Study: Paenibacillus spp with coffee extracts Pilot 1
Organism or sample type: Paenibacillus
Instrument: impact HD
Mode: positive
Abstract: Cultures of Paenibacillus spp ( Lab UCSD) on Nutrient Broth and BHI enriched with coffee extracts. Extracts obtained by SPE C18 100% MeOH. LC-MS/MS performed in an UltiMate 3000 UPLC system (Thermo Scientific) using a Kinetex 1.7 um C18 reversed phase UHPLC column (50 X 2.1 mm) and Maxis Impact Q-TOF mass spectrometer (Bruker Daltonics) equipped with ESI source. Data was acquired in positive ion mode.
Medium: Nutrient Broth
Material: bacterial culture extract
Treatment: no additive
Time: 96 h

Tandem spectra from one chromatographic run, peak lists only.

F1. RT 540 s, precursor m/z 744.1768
725.832 999
725.497 848
744.174 772
726.167 576
740.842 303
740.508 292
726.501 226
724.249 142
741.177 140
724.496 117
723.993 67
724.749 63
741.511 60
725.241 57
726.832 52
724.995 42
409.260 42

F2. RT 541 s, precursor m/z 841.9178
841.918 999
822.568 416
822.904 342
822.234 322
725.832 221
838.241 205
725.496 158
823.238 132
726.162 130
798.034 112
837.915 100
823.564 95
838.578 89
798.537 88
744.847 83
798.288 83
820.299 81
745.182 75
726.503 64
820.555 64
823.806 61
784.035 57
824.051 55
809.295 54
809.042 51
789.210 50
795.031 48
788.874 48

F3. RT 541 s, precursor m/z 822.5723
822.572 999
820.300 116
820.552 106
820.054 93
820.802 67
725.832 51
783.776 50
819.805 45
745.178 44
784.027 44
744.847 43
819.555 37
783.527 37
725.496 34
764.190 34
821.047 32
726.170 31
784.276 28
764.531 28
764.860 27
818.898 26
819.317 23
809.299 23
774.536 21
763.524 20
745.517 19
726.507 19
798.540 18

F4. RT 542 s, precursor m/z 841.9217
841.919 999
822.574 422
822.236 297
822.902 256
725.834 171
823.239 165
838.247 158
725.497 128
823.563 116
838.573 110
798.289 110
726.168 93
798.040 82
783.782 70
798.537 68
837.905 64
745.186 63
788.873 61
744.846 55
823.809 55
820.548 52
726.504 51
809.546 49
784.279 48
789.209 47
838.904 46
809.296 44
820.303 43

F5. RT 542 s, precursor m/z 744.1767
725.832 999
725.497 917
744.173 836
726.168 532
740.509 229
740.840 199
726.502 196
724.247 171
724.503 167
741.175 113
723.996 80
726.839 55
725.239 54
724.745 53
725.002 52
741.503 48
467.305 47
117.058 43
447.288 43

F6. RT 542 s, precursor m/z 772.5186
745.181 999
725.497 971
725.832 912
744.846 794
745.514 731
726.168 650
772.520 519
745.849 399
769.189 279
726.500 257
746.185 254
769.520 243
744.173 167
744.509 146
768.857 140
769.755 137
769.860 126
726.833 122
736.245 111
746.519 106
753.265 104
736.496 92
770.199 92
769.264 88
753.774 78
753.522 74
770.525 67
738.762 67

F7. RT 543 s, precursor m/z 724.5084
685.438 999
686.440 379
724.498 335
721.734 139
721.983 93
721.483 90
722.234 73
687.442 65
438.281 59
554.369 52
447.288 50
722.484 48
467.305 48
496.325 44
409.258 44

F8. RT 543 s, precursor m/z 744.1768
725.831 999
725.497 910
744.173 863
726.167 490
726.500 225
740.509 148
724.249 139
724.499 126
740.843 123
741.178 93
725.244 83
723.997 79
724.749 73
726.837 60
725.739 60
724.995 54
741.509 52
447.288 47
699.974 41

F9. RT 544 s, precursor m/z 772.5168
744.845 999
725.831 994
745.180 910
725.497 909
745.513 763
726.165 635
772.516 610
745.849 401
769.518 358
746.179 340
726.503 325
769.188 228
744.506 203
744.175 176
736.243 171
769.855 145
736.491 139
726.834 131
753.270 123
768.853 121
769.268 120
769.741 110
753.513 107
725.738 104
770.523 83
770.014 77
770.189 74
687.445 74

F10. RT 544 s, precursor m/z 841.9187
841.918 999
822.570 355
822.237 294
822.904 212
823.235 175
725.834 164
798.037 123
838.574 116
823.568 107
798.290 106
838.242 102
725.501 100
798.543 87
726.170 77
798.788 67
745.183 66
789.204 62
823.807 56
799.035 55
809.546 54
824.056 52
820.298 52
744.848 49
820.049 48
809.298 47
726.503 44
783.775 43
745.511 42

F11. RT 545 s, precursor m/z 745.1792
745.179 999
725.496 164
725.830 141
726.166 87
726.500 43
726.837 22
724.498 16
725.232 15
724.249 12
724.992 11
724.752 11
554.372 10
743.256 9
438.282 8
467.301 8
723.995 8
409.258 8
725.732 7

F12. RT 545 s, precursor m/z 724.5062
685.437 999
686.440 472
724.496 435
721.483 117
721.736 111
721.981 90
687.443 86
722.230 72
496.324 51
467.302 51
721.240 49
438.281 48
710.473 47
389.240 46
409.259 44
351.213 43
447.287 42
710.976 41
380.234 40

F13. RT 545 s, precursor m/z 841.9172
841.916 999
822.570 390
822.236 361
822.904 322
798.283 223
798.534 165
838.572 155
838.243 152
798.789 130
725.830 122
823.234 118
798.038 112
725.497 110
744.841 105
823.559 101
837.911 91
745.181 84
726.166 81
823.797 77
799.041 71
809.792 70
809.043 62
783.526 58
838.915 53
797.789 49
745.518 48
839.554 47
764.523 47

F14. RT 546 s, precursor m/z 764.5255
764.525 999
744.845 740
745.177 678
761.761 467
762.011 428
745.512 423
761.510 346
762.262 274
745.849 192
685.440 168
762.510 137
725.495 119
744.504 113
747.498 112
747.253 107
724.244 93
725.828 87
746.999 81
744.174 81
762.763 79
761.274 75
746.179 75
761.017 69
760.860 59
686.442 57
747.752 57
726.167 54
724.500 52

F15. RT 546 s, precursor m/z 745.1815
745.181 999
725.498 135
725.835 118
726.169 83
726.501 38
726.836 17
724.249 14
725.239 13
724.989 13
724.747 12
724.499 11
725.738 10
743.496 9
724.004 9
186.100 9
467.306 7
725.991 7
157.074 7
743.253 7
389.242 7
525.350 7
496.327 6
447.287 6
467.807 6

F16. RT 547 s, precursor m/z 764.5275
764.529 999
745.181 535
744.847 529
761.763 404
762.014 342
761.514 292
745.514 279
762.262 226
745.848 128
762.515 108
685.440 99
725.495 91
744.512 78
747.252 68
744.171 60
725.833 57
724.498 54
761.024 54
747.003 52
761.273 50
724.754 49
747.504 49
760.860 49
726.170 48
724.250 47
724.991 46
746.180 44
725.737 43

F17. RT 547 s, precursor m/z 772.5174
745.181 999
744.846 974
745.513 807
725.833 684
725.497 664
772.520 545
726.168 520
745.849 490
746.184 287
726.502 266
769.523 251
769.190 207
746.520 171
744.513 150
768.853 129
744.170 127
736.243 119
736.494 117
735.993 111
753.269 110
736.746 90
753.523 90
725.234 83
769.932 80
769.269 77
750.755 73
769.862 70
753.019 70

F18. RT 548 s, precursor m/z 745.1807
745.180 999
725.833 99
725.499 96
726.167 58
726.501 32
725.239 16
724.501 13
724.751 12
724.247 12
438.280 11
724.990 10
743.251 10
726.838 9
186.099 8
725.740 8
743.504 8
699.973 8
409.258 7
699.722 6
467.304 6
117.057 6
438.787 6
583.389 6
525.347 6
496.329 5
742.995 5

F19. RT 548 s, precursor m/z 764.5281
764.527 999
745.180 598
744.845 560
761.763 411
762.012 345
745.514 329
761.510 287
762.263 266
745.848 176
762.514 151
685.439 94
725.829 78
725.491 72
744.172 69
747.249 64
744.509 63
761.019 60
746.185 58
747.498 57
747.000 54
723.997 51
724.252 50
725.245 49
762.764 47
724.992 43
724.492 43
763.011 40
761.280 39

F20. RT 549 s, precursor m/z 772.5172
745.180 999
744.846 924
745.513 704
772.518 599
725.496 547
725.831 510
745.848 448
746.181 320
726.169 289
769.517 221
726.499 187
769.187 149
744.511 143
736.244 135
736.493 133
735.994 108
746.520 92
744.172 85
753.269 83
750.753 80
725.732 72
736.744 72
753.515 70
725.232 69
768.851 69
769.863 68
769.261 66
736.993 60

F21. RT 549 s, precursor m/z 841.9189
841.917 999
822.571 295
822.237 287
822.904 232
798.536 195
798.285 192
838.571 184
798.790 158
798.036 149
838.238 147
745.180 130
823.237 122
725.835 108
744.848 96
799.035 85
823.570 81
809.047 79
725.501 72
809.794 72
823.810 65
809.550 64
837.902 63
809.291 62
745.513 54
726.169 50
784.026 49
824.057 47
838.907 47

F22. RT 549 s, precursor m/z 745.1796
745.179 999
725.496 73
725.832 73
726.164 44
726.500 25
725.238 15
724.993 14
724.497 13
725.738 10
724.249 9
409.260 8
725.982 7
699.472 7
742.995 7
699.719 7
743.500 7
743.249 6
724.744 6
117.058 6
438.281 6
525.346 5
447.287 5
681.131 5
467.305 5
737.506 5

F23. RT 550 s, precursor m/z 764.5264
764.527 999
744.845 517
745.180 495
761.762 396
762.013 374
745.514 273
761.509 257
762.262 247
745.850 132
762.515 126
725.489 86
746.181 66
744.508 60
685.437 55
762.766 54
724.991 52
747.499 51
725.835 50
747.251 48
760.861 48
761.270 48
724.247 44
747.000 42
724.498 40
761.015 38
725.238 38
725.741 38
744.167 34

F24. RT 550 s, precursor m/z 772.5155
745.179 999
744.846 849
745.515 641
725.833 480
772.521 462
745.849 423
725.496 370
746.183 291
726.167 246
736.497 174
736.240 173
769.520 126
736.744 118
726.501 105
746.516 101
735.993 99
769.187 88
725.737 84
725.240 74
750.752 72
768.854 70
769.858 66
769.730 65
744.507 60
739.015 56
725.991 56
753.768 54
744.167 54

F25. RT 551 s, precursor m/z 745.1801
745.179 999
725.496 63
725.832 53
726.165 26
725.235 20
726.498 16
724.497 14
699.971 12
724.991 10
725.736 9
724.747 8
438.279 8
743.493 8
699.715 8
724.246 8
743.248 7
117.057 7
525.346 7
699.472 7
725.984 6
723.992 6
186.098 6
496.328 6
679.463 5
215.121 5
554.370 5
681.469 5
380.235 5

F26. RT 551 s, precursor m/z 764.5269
764.527 999
744.844 451
745.179 443
761.761 397
762.011 380
761.510 324
745.513 261
762.260 251
762.515 125
745.850 118
685.436 61
762.762 57
725.491 57
746.183 54
761.261 52
763.013 44
725.240 44
761.023 40
725.733 39
747.252 39
724.251 38
760.859 37
746.994 35
744.169 33
750.753 33
724.495 32
726.169 30
725.832 30

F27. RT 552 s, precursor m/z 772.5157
745.179 999
744.845 844
745.512 686
772.516 453
745.848 446
725.496 429
725.830 331
726.167 280
746.181 253
736.246 150
736.493 131
726.499 129
744.502 125
769.521 124
735.988 120
725.243 100
769.187 93
736.745 91
725.736 86
746.517 82
744.173 68
769.266 66
753.522 65
750.761 63
724.985 62
738.755 59
724.246 59
769.732 57

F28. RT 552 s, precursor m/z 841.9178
841.919 999
822.569 269
798.284 254
822.236 221
798.543 215
798.789 192
838.570 188
838.236 148
822.900 133
823.556 128
744.842 128
725.500 123
745.181 121
798.035 117
772.774 113
809.292 100
823.804 99
799.032 94
764.525 91
837.900 87
761.758 73
745.513 72
824.047 71
809.794 70
824.302 67
783.535 67
726.163 61
725.827 58

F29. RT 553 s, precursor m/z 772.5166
745.178 999
744.844 864
745.514 823
745.847 459
772.519 417
746.179 321
725.830 315
725.492 314
726.167 226
736.242 198
735.993 170
736.494 140
769.189 129
725.235 104
726.496 87
746.509 81
769.514 77
750.759 72
725.986 62
751.003 62
724.988 57
753.762 57
753.272 55
736.748 54
750.510 53
744.171 53
724.744 52
768.850 50

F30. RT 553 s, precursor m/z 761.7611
759.856 999
760.189 795
761.761 760
759.518 731
745.179 471
744.844 462
745.512 164
725.234 159
758.510 147
745.852 131
724.988 103
725.494 89
758.851 85
759.008 80
724.245 69
739.017 64
725.740 63
724.498 60
723.991 57
519.261 57
759.194 56
758.760 51
739.987 51
758.256 51
747.753 49
739.511 48
735.160 46
680.791 46

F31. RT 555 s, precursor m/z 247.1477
124.054 999
148.058 290
80.906 166
107.024 120
165.086 95
184.865 80
104.956 51
125.056 48

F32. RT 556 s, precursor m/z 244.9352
124.054 999
148.057 209
80.907 114
107.024 98
125.057 67
184.863 50
165.087 50

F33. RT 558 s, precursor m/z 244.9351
124.054 999
148.057 324
80.907 109
165.086 89
104.955 53
107.024 50
83.021 46

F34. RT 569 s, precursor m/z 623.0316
540.003 999
623.031 861
477.984 388
558.014 379
475.987 245
393.961 230
455.982 218
413.969 161
415.965 139
331.940 123
228.963 118
541.006 102
351.949 85
289.927 77
457.980 69
373.954 51
311.933 50
329.946 48
291.923 48
349.953 48
290.911 45
478.983 45
353.946 42
333.936 41
287.930 41

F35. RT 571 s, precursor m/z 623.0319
540.003 999
623.032 789
477.985 396
558.015 378
393.963 251
455.982 212
475.989 200
415.965 141
331.942 123
413.969 122
351.949 116
541.007 95
289.926 87
329.946 57
333.938 54
291.925 52
457.978 50
478.982 49
353.943 48
269.922 46
290.913 42
125.958 41
373.954 41

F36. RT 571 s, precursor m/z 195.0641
132.927 999
150.940 979
72.895 348
138.035 282
142.924 259
70.915 140
114.913 138
155.945 136
168.953 124
173.958 100
90.908 100
111.949 96
110.036 84
195.063 83
130.932 76
116.938 69
148.943 65
123.010 49
131.930 46
149.943 46
129.963 45

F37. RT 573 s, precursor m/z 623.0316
540.003 999
623.032 835
477.984 394
558.013 336
475.989 226
393.962 210
455.982 205
331.940 139
415.963 133
413.969 129
351.948 97
457.979 81
541.006 79
289.927 71
290.912 56
333.936 52
353.943 50
269.920 50
329.946 48
287.933 48
373.954 45
291.920 41
311.934 41

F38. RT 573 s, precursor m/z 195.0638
132.927 999
150.940 867
72.895 329
142.924 277
138.035 234
70.915 190
155.946 168
114.914 124
168.953 113
90.909 111
173.958 95
111.950 83
130.931 83
195.065 80
148.943 62
110.036 58
116.937 45
88.930 43

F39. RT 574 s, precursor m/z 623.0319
540.004 999
623.032 861
477.984 354
558.015 330
475.989 224
455.982 210
393.963 197
413.970 150
415.965 127
331.942 119
351.950 106
541.006 82
289.929 59
457.978 57
353.946 53
478.983 47
287.933 46
395.956 42
290.911 42

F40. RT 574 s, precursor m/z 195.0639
132.927 999
150.940 944
72.895 320
142.924 280
138.035 254
155.946 154
70.915 144
114.913 121
173.958 110
90.909 110
111.950 105
168.952 102
130.931 81
195.064 77
148.943 57
110.036 57
123.010 54
116.938 45
88.930 40

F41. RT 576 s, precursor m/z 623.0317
540.004 999
623.031 833
477.984 373
558.015 331
393.962 237
475.987 227
455.981 202
413.970 158
415.965 142
331.942 106
351.950 101
541.006 83
289.928 69
457.980 68
329.946 49
395.957 48
353.945 47
287.933 46
269.922 44
333.938 44
373.953 43

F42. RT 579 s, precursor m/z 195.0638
132.926 999
150.939 929
138.035 365
72.895 352
142.923 276
70.915 182
114.913 129
168.952 124
155.946 119
90.909 106
111.949 102
195.064 89
110.036 86
173.958 79
130.931 70
148.944 60
123.010 50

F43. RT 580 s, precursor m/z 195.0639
132.927 999
150.940 876
138.035 437
72.895 344
142.924 281
70.915 215
114.913 145
111.949 128
110.036 127
90.909 119
195.064 115
155.945 113
168.952 103
173.958 99
130.932 76
148.944 71
123.010 67

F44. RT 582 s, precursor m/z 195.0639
132.926 999
150.940 864
138.035 612
72.895 402
142.924 241
195.064 192
70.915 187
114.914 139
155.945 139
110.036 132
90.909 121
168.953 121
123.009 106
111.950 95
173.958 85
148.943 79
130.932 57

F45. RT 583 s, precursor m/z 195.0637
132.927 999
150.939 933
138.035 787
72.895 378
142.924 281
70.915 227
195.063 209
110.036 205
114.914 136
123.010 118
168.952 115
90.909 114
155.945 112
111.949 107
173.959 85
130.931 78
148.944 60
100.907 45
88.930 43

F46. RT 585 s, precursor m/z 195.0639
132.926 999
138.035 970
150.940 945
72.895 323
195.063 281
142.923 261
110.036 256
70.915 209
123.009 185
90.909 144
114.913 135
155.946 120
111.949 107
168.952 103
83.020 78
173.959 76
130.931 72
148.944 70
109.004 51
98.023 47
154.044 44
70.022 43
100.906 41

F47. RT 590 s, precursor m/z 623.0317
540.003 999
623.032 785
477.985 386
558.014 341
475.989 264
393.961 261
455.982 213
413.969 168
415.965 148
331.941 142
351.950 113
541.006 100
289.928 88
457.977 72
353.945 59
333.938 53
269.920 53
373.954 52
291.923 52
329.945 51
395.957 48
287.932 48
349.953 45
125.959 44
311.934 44

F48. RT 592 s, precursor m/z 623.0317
540.003 999
623.031 807
477.984 416
558.015 327
393.962 260
475.988 245
455.981 208
413.969 171
331.942 137
415.965 137
351.948 104
541.005 100
289.928 73
457.978 68
269.920 56
290.912 53
291.923 53
395.956 49
353.944 48
287.931 47
373.956 41
478.980 41

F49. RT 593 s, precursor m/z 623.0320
540.004 999
623.031 802
477.984 391
558.015 330
393.961 250
475.989 246
455.981 223
413.969 164
415.965 153
331.941 127
351.949 107
541.006 90
289.928 75
457.977 66
373.955 58
353.944 55
287.932 52
290.912 52
269.920 50
125.959 49
395.959 46
478.981 46
291.923 45
333.936 44
311.933 40

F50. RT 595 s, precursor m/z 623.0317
540.003 999
623.032 778
477.984 408
558.015 344
393.962 269
475.988 259
455.981 219
413.969 171
415.965 156
331.941 141
541.005 100
351.950 95
289.928 88
457.978 66
290.912 57
395.958 53
269.920 53
353.943 51
329.947 50
333.936 50
373.955 49
291.923 49
287.932 48
311.934 47
371.958 41

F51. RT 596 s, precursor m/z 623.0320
540.004 999
623.031 764
477.985 396
558.014 362
393.962 274
475.989 257
455.982 212
413.969 176
415.965 139
331.942 134
351.950 103
541.007 97
289.928 79
457.978 66
287.933 63
290.911 59
373.955 56
329.947 55
353.944 52
311.935 49
269.920 48
291.925 47
395.960 44
125.958 42
411.973 40
